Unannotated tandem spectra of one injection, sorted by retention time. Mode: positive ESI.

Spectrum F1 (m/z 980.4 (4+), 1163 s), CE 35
917.7:56
947.3:81
951.7:100
953.7:72
954.7:58
958.6:84
962.8:63
964.9:78
1152.4:95
1231.8:69
1238.8:75
1240.6:53
1245.9:62
1247.0:56
1260.1:67
1263.7:78
1269.4:100
1270.1:94

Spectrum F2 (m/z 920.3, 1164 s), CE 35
293.2:4
303.1:83
304.2:12
305.2:3
465.2:23
466.2:6
691.2:3
739.1:2
757.1:100
758.1:29
759.2:8
837.1:4
837.8:7

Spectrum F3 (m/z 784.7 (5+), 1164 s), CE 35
758.7:10
761.9:10
767.1:14
769.0:18
926.7:9
935.0:12
938.6:10
941.3:10
943.6:19
944.7:14
947.3:11
947.9:24
948.5:29
952.1:17
952.7:100
953.6:26
954.6:15
958.9:32

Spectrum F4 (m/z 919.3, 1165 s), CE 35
303.2:100
304.2:14
465.1:26
466.2:6
757.1:96
758.2:25
837.5:4

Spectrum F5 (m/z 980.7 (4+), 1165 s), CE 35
948.0:64
951.9:60
952.9:67
959.0:36
962.1:44
963.0:51
965.4:63
1152.0:44
1231.8:41
1234.9:36
1238.7:37
1239.8:55
1240.9:36
1245.9:91
1251.6:40
1257.5:35
1269.7:100
1277.9:36

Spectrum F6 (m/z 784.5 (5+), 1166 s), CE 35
763.1:7
767.2:13
768.9:7
930.1:6
938.1:7
939.1:6
941.2:7
943.4:10
944.4:7
945.6:6
947.6:9
948.3:40
949.3:11
952.7:100
953.7:12
954.7:13
958.4:6
959.2:20

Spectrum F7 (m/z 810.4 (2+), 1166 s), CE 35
666.2:18
679.9:30
680.6:37
722.8:17
727.7:6
728.7:5
736.6:100
737.5:21
788.1:15
788.9:6
793.2:7
1065.6:10
1066.7:7
1164.5:19
1165.6:12
1166.7:7
1221.6:7
1222.6:6

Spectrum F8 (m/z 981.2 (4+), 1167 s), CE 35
926.0:33
934.2:33
945.7:43
946.9:38
947.7:45
954.1:64
955.4:32
960.1:44
962.9:92
964.7:35
1152.0:69
1231.7:46
1234.4:43
1238.3:37
1245.8:80
1260.7:41
1269.6:100
1270.5:35

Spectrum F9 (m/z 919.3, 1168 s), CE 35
303.1:100
304.2:9
465.1:20
466.2:4
757.1:85
758.1:30

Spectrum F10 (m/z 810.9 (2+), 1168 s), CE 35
665.8:10
666.6:13
680.1:59
681.0:8
722.7:17
727.7:7
736.6:100
737.6:16
788.1:18
793.2:8
794.2:7
994.5:6
1065.6:10
1066.5:5
1164.5:24
1165.6:11
1221.6:9
1222.6:4

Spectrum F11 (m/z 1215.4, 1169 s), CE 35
699.2:5
991.1:3
1153.2:100
1154.3:50
1171.3:11
1172.3:5

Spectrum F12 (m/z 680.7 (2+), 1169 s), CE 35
372.9:90
373.7:5
453.8:13
598.8:5
599.9:100
600.8:10
744.4:4
906.3:7
907.3:4

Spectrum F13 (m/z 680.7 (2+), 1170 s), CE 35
293.1:2
372.7:51
373.3:21
373.9:6
453.8:12
598.7:3
599.9:100
600.8:8
744.3:4
906.4:6

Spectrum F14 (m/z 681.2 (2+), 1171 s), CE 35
293.2:2
371.9:3
372.9:65
373.8:7
453.9:12
598.8:7
599.9:100
600.8:18
744.3:3
745.4:2
906.3:7
907.4:3

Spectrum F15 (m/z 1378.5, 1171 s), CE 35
506.4:22
668.1:50
725.2:21
744.3:22
830.2:53
904.4:15
906.3:100
907.4:17
924.3:21
1017.2:15
1068.4:25
1127.2:40
1179.4:73
1180.4:29
1198.3:100
1199.4:32
1358.3:32
1360.4:21

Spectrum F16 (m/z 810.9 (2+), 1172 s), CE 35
666.1:16
680.1:55
681.0:12
722.4:9
723.1:10
727.6:8
736.6:100
737.6:16
788.2:18
789.2:6
793.3:6
794.2:5
1065.6:9
1066.6:4
1164.6:15
1165.5:12
1221.6:8
1222.6:7

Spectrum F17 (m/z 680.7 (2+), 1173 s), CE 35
293.2:3
371.5:4
372.9:73
373.8:4
453.1:5
453.9:10
598.8:14
599.9:100
600.8:8
744.4:3
906.3:7
907.3:4

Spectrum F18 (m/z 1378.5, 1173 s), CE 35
506.2:21
668.1:24
744.4:23
830.1:32
904.2:27
905.6:28
906.4:83
907.5:20
1127.3:53
1128.2:28
1179.2:59
1180.3:28
1197.4:19
1198.4:100
1199.5:46
1358.3:76
1359.3:28
1360.3:22

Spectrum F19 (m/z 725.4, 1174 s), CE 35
222.2:69
252.2:85
253.3:13
293.3:100
294.3:17
323.3:37
457.4:9
487.3:30
502.3:19
504.3:54
505.4:13
513.5:13
531.4:44
543.3:15
561.4:25
707.3:19
708.4:44
709.4:22

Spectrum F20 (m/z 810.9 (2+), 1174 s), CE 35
666.1:23
667.1:8
680.1:100
681.1:20
722.7:28
727.6:7
736.4:85
737.0:77
738.0:10
787.9:15
788.7:7
793.1:11
794.0:7
1065.5:11
1164.6:25
1165.6:16
1221.7:12
1222.6:10

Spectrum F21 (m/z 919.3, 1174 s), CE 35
293.4:3
303.1:100
304.2:11
465.1:27
466.3:4
691.7:4
756.2:7
757.1:85
758.2:28
765.1:3
837.3:4
892.2:3

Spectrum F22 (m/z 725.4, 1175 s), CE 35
222.2:50
251.3:11
252.2:92
253.2:14
293.3:100
294.4:16
323.2:37
487.3:27
504.3:43
505.4:13
531.3:26
543.5:15
561.4:40
562.3:13
706.8:11
707.7:18
708.4:49
709.4:15

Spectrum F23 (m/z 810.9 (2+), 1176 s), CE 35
666.1:17
667.0:5
680.1:61
681.1:13
722.6:18
723.5:5
727.8:6
736.6:100
737.6:24
788.1:21
793.2:6
794.0:5
994.5:5
1065.6:12
1164.5:25
1165.5:15
1221.7:15
1222.6:5

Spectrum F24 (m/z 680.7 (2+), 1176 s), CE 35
293.1:4
371.7:19
372.9:67
373.9:6
452.8:6
453.9:11
588.8:3
598.9:46
599.9:100
600.8:8
744.2:2
904.2:2
906.2:8

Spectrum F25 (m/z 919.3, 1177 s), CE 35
302.1:3
303.2:100
304.2:12
465.0:27
466.0:5
611.9:4
756.5:15
757.2:74
758.1:22
837.4:4

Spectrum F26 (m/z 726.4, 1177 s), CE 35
222.2:42
252.1:84
253.1:18
293.4:100
294.2:19
323.2:52
457.5:12
487.3:35
504.4:48
531.3:29
543.5:15
561.3:48
562.4:16
643.8:13
644.8:14
707.4:32
708.4:62
709.4:27

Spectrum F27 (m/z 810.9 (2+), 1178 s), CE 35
666.0:19
680.0:65
681.0:12
722.4:11
723.1:12
728.1:4
736.6:100
737.6:22
787.9:12
788.6:10
793.2:10
1065.5:10
1066.5:6
1164.5:26
1165.6:15
1166.6:4
1221.5:10
1222.6:7

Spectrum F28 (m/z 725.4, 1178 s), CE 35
222.2:35
252.2:100
253.3:11
293.3:70
323.3:36
416.9:17
417.8:18
487.4:12
504.1:30
531.4:14
543.5:14
561.5:25
643.0:12
644.3:12
706.8:22
707.5:20
708.4:56
709.5:18

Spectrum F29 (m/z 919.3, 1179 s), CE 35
303.1:100
304.2:16
465.1:28
466.2:5
611.0:3
757.1:79
758.1:21
901.5:2
902.4:3

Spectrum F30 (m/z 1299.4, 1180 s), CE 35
431.1:4
605.3:3
609.1:3
623.3:3
637.4:2
655.1:11
665.2:2
683.1:100
684.2:18
845.0:16
846.1:4
1137.0:35
1138.1:13

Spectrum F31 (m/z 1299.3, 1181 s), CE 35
387.1:3
404.2:2
431.1:7
463.2:3
609.3:2
623.1:3
637.1:4
655.3:12
656.3:3
683.2:100
684.1:19
845.0:14
846.1:3
975.1:2
1137.1:29
1138.2:10

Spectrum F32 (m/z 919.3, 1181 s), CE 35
303.2:100
304.2:11
465.1:21
466.2:3
611.1:4
757.1:68
758.2:17

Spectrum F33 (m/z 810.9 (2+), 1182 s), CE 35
665.9:15
666.6:18
679.9:59
680.5:44
681.1:24
722.3:19
723.1:13
728.3:11
736.4:97
737.1:100
738.1:11
788.1:25
793.4:17
1065.5:20
1164.5:34
1165.6:25
1221.6:15
1222.6:12

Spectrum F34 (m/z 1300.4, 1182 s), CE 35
387.2:3
431.2:5
637.2:3
655.2:12
656.3:3
683.1:100
684.1:28
685.2:6
845.1:17
846.1:4
1136.4:2
1137.0:26
1138.0:11
1139.2:3

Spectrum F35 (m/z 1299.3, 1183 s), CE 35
387.2:2
431.2:6
463.0:3
623.2:2
637.3:4
655.1:13
656.3:2
665.1:2
683.1:100
684.2:20
845.0:14
846.0:3
1137.0:35
1138.1:9

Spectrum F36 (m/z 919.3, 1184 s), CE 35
303.2:100
304.3:13
465.1:25
466.1:3
595.0:2
611.2:5
612.3:2
757.1:80
758.3:19

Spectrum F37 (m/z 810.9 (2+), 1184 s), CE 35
665.9:17
666.7:19
680.0:86
681.0:19
722.4:11
723.2:14
727.9:11
736.4:100
737.2:97
788.2:15
793.7:16
994.6:8
1065.5:16
1164.5:36
1165.6:20
1166.7:7
1221.7:9
1222.6:10

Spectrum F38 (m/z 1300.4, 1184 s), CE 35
387.2:2
431.2:6
491.1:2
609.5:2
637.2:3
655.2:17
656.2:4
665.3:2
683.1:100
684.1:32
685.2:5
845.1:16
846.2:6
975.1:2
1137.0:26
1138.1:12
1139.2:4

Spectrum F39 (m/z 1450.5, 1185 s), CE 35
726.2:2
783.4:2
802.3:8
803.4:3
964.2:26
965.4:11
1126.3:5
1237.1:3
1256.2:15
1257.3:11
1372.4:3
1374.3:4
1416.3:3
1418.2:100
1419.4:68

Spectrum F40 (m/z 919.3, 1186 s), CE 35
303.1:100
304.1:10
465.1:22
466.1:2
611.1:3
757.1:75
758.2:21

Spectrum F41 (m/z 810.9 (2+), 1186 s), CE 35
666.2:21
680.1:74
681.0:17
722.4:10
723.1:7
728.1:10
736.6:100
737.6:25
787.8:10
788.4:12
793.5:5
994.5:5
1065.6:11
1066.5:6
1164.6:21
1165.6:14
1221.6:12
1222.5:8

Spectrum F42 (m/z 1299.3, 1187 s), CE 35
387.2:2
431.2:7
463.2:7
577.2:3
605.1:2
623.2:2
637.3:4
655.2:12
656.3:4
683.2:100
684.2:22
827.3:2
845.0:17
845.9:2
981.8:2
1137.0:34
1138.0:13

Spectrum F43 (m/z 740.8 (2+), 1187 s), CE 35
293.1:5
416.8:14
497.7:22
498.3:6
576.9:4
643.6:67
644.3:32
650.0:4
658.3:4
658.9:5
721.1:8
723.4:8
724.6:100
725.3:9
1026.4:8
1027.3:5
1188.4:24
1189.4:6

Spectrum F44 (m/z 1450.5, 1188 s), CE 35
783.2:3
802.3:6
962.2:7
963.4:3
964.3:27
965.4:10
1127.4:4
1256.3:11
1257.4:9
1346.4:5
1347.3:4
1372.3:4
1373.2:4
1374.5:5
1416.3:30
1417.5:26
1418.4:100
1419.3:68

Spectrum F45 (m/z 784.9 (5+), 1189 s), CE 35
762.0:15
771.1:22
772.5:16
920.5:15
925.3:26
935.0:18
944.0:14
944.8:27
947.7:14
948.3:26
949.0:88
950.0:20
952.7:86
953.4:100
954.1:23
955.2:26
959.5:57
960.4:20

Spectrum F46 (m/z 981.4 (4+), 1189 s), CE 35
901.6:42
947.2:54
951.5:75
952.6:53
953.7:60
956.0:79
959.0:36
961.6:53
965.7:77
1176.4:100
1177.2:63
1213.2:66
1246.5:64
1247.4:59
1264.4:51
1268.3:51
1269.6:36
1270.8:69

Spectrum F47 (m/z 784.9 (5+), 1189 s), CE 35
767.4:11
769.4:16
916.5:11
921.0:15
931.1:12
934.4:11
935.5:13
939.5:12
940.7:12
944.4:28
948.3:15
948.9:45
949.7:12
951.9:11
953.0:100
953.8:49
959.7:37
970.5:12

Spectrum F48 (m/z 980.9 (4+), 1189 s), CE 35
940.5:38
942.0:47
946.9:41
947.9:36
951.3:42
952.1:36
952.8:34
959.2:44
965.7:54
1176.7:100
1219.1:41
1220.1:35
1240.8:48
1247.1:40
1250.2:36
1264.6:63
1270.3:87
1271.0:46

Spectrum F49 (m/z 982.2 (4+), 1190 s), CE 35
944.9:59
948.4:35
951.5:100
952.2:53
956.4:37
958.7:43
961.7:52
963.6:52
965.6:69
1176.4:78
1177.4:55
1213.8:34
1219.1:75
1220.2:38
1240.5:47
1247.2:58
1265.0:54
1270.5:93

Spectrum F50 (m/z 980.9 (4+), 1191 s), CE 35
944.6:44
946.9:60
950.7:49
951.5:63
952.5:49
956.2:43
963.5:49
965.7:51
1138.5:41
1170.5:45
1176.9:75
1214.3:53
1219.2:46
1220.0:54
1246.5:69
1262.4:51
1269.9:55
1270.8:100

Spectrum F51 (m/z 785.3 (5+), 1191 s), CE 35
762.5:15
767.7:17
769.1:18
770.6:14
920.9:17
925.3:22
935.0:14
944.4:20
945.9:21
947.9:16
948.5:31
949.3:79
952.9:100
953.6:69
954.4:16
955.2:18
959.3:26
960.0:31

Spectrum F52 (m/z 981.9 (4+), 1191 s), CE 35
938.0:64
944.7:48
947.0:49
948.0:100
951.4:88
952.3:61
953.4:52
961.4:48
965.7:94
1176.6:73
1177.5:56
1221.6:41
1226.9:51
1246.6:92
1247.4:52
1264.2:48
1270.1:84
1270.8:95

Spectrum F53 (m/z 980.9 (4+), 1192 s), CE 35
940.8:31
945.0:48
947.0:26
948.6:24
952.1:31
953.2:29
954.4:22
961.4:29
965.8:39
1138.4:23
1224.3:19
1246.3:21
1250.9:21
1253.7:19
1262.6:44
1263.7:19
1270.3:100
1271.2:23

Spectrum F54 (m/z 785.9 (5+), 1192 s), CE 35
762.5:14
763.6:12
769.2:16
772.9:22
925.3:15
931.1:14
935.2:14
939.4:16
940.8:14
944.2:28
945.3:13
946.1:15
948.8:51
949.6:18
951.5:12
953.1:100
953.9:26
960.0:32

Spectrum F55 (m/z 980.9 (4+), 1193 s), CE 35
940.2:49
942.3:44
944.5:86
951.5:84
953.4:71
955.2:44
956.1:49
963.8:72
965.5:71
966.3:50
1170.8:46
1177.1:80
1246.7:65
1258.9:43
1264.1:43
1265.1:54
1270.3:100
1271.2:71

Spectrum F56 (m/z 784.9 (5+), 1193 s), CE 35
762.9:12
769.0:16
770.0:11
924.3:14
925.5:19
931.1:15
935.5:21
944.5:24
945.4:15
946.4:17
947.4:12
948.8:69
949.8:22
952.4:32
953.3:100
954.2:24
955.7:13
959.7:44

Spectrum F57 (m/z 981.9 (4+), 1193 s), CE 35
938.9:48
943.1:69
944.2:43
946.9:92
947.9:44
951.4:100
961.1:68
963.1:56
966.1:83
1176.8:69
1219.9:66
1231.5:44
1240.2:62
1246.0:67
1246.9:45
1256.3:55
1265.0:47
1270.3:57

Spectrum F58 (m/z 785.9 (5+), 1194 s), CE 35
759.9:14
763.7:17
767.8:25
770.5:19
772.2:15
925.3:20
931.1:21
938.7:19
940.5:17
944.3:14
948.4:33
949.1:62
949.8:23
951.6:15
953.0:100
953.7:70
955.2:15
959.7:52

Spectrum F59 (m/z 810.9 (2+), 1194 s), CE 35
666.2:34
680.1:100
681.1:16
722.4:21
723.2:17
727.7:10
736.3:90
737.1:87
787.8:20
788.5:21
793.2:12
994.5:8
1065.6:16
1066.6:9
1164.6:30
1165.5:22
1166.7:9
1221.6:17

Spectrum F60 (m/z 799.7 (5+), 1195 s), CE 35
776.8:18
781.7:20
943.1:22
948.5:21
953.0:22
956.8:20
961.7:20
962.7:25
963.9:21
966.4:64
967.2:43
968.1:19
970.1:22
970.8:68
971.4:100
973.1:25
977.1:44
977.9:23

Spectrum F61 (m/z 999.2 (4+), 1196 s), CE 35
944.2:63
956.4:43
961.6:57
965.4:50
966.4:51
967.8:39
970.4:87
971.4:49
977.1:100
981.3:54
1176.2:72
1177.1:56
1231.6:40
1258.9:42
1264.7:51
1270.3:75
1271.1:49
1294.1:72

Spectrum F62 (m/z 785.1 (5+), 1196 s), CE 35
762.4:16
763.5:13
764.4:14
767.2:12
768.2:13
770.8:21
924.8:23
931.2:13
935.2:26
944.5:13
945.9:25
948.5:56
949.4:23
952.1:14
953.2:100
953.9:20
957.1:14
959.6:27

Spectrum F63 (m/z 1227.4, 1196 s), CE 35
741.2:3
1033.2:2
1151.2:26
1152.3:9
1183.0:3
1195.1:100
1196.2:40

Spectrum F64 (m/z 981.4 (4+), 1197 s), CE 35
936.3:49
937.3:35
939.9:56
944.3:37
947.4:58
951.6:69
952.7:63
954.6:41
955.8:72
960.9:35
966.3:40
1177.7:43
1219.2:39
1253.0:44
1263.2:44
1265.3:36
1270.7:100
1271.7:35

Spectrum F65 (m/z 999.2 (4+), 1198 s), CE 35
947.2:34
966.5:36
968.0:57
970.1:100
971.1:53
977.0:47
981.6:74
1176.5:73
1177.2:35
1213.5:35
1232.9:34
1255.7:35
1262.1:56
1263.3:39
1264.4:34
1270.8:74
1293.7:59
1294.6:91

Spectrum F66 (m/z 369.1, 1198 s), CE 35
145.0:5
177.1:100
178.0:2

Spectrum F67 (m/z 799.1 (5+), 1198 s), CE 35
776.3:21
777.9:20
783.3:34
784.3:20
942.9:26
948.7:24
953.1:27
959.3:22
962.3:40
963.4:26
965.7:23
966.4:62
967.3:56
970.7:95
971.4:100
972.5:31
976.9:35
977.5:35

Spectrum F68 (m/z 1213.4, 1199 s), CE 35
697.4:5
989.3:3
1151.2:100
1152.2:45
1169.2:44
1170.3:23

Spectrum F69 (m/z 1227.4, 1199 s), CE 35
697.1:3
741.2:3
902.5:3
1063.5:2
1151.2:98
1152.2:31
1183.1:12
1184.2:8
1195.2:100
1196.2:33

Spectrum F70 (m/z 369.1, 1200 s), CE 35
145.0:4
177.0:100
178.1:3

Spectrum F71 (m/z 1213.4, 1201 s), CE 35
697.2:5
989.2:2
1151.2:100
1152.2:46
1169.2:41
1170.2:20

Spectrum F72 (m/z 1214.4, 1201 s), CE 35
697.3:3
1151.2:100
1152.2:52
1153.3:16
1169.2:47
1170.3:22
1171.2:6

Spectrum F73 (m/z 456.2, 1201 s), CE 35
156.1:14
174.1:18
282.1:14
300.1:100
301.2:5
318.2:37
319.1:3
438.1:16

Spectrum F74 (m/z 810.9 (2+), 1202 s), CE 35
665.9:18
666.6:19
679.9:61
680.5:52
722.7:27
723.6:12
727.7:8
736.4:89
737.1:100
738.0:8
787.9:16
788.7:20
793.6:8
1065.5:16
1164.6:27
1165.6:19
1221.8:11
1222.7:9

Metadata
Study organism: Solanum melongena
Instrument: LTQ-FT (Thermo Fisher Scientific)
Sample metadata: cultivar: Senryounigou; organism: Solanum melongena; tissue: peel of fruit
Data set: Comparison of metabolites among eggplant fruit tissues
Accession: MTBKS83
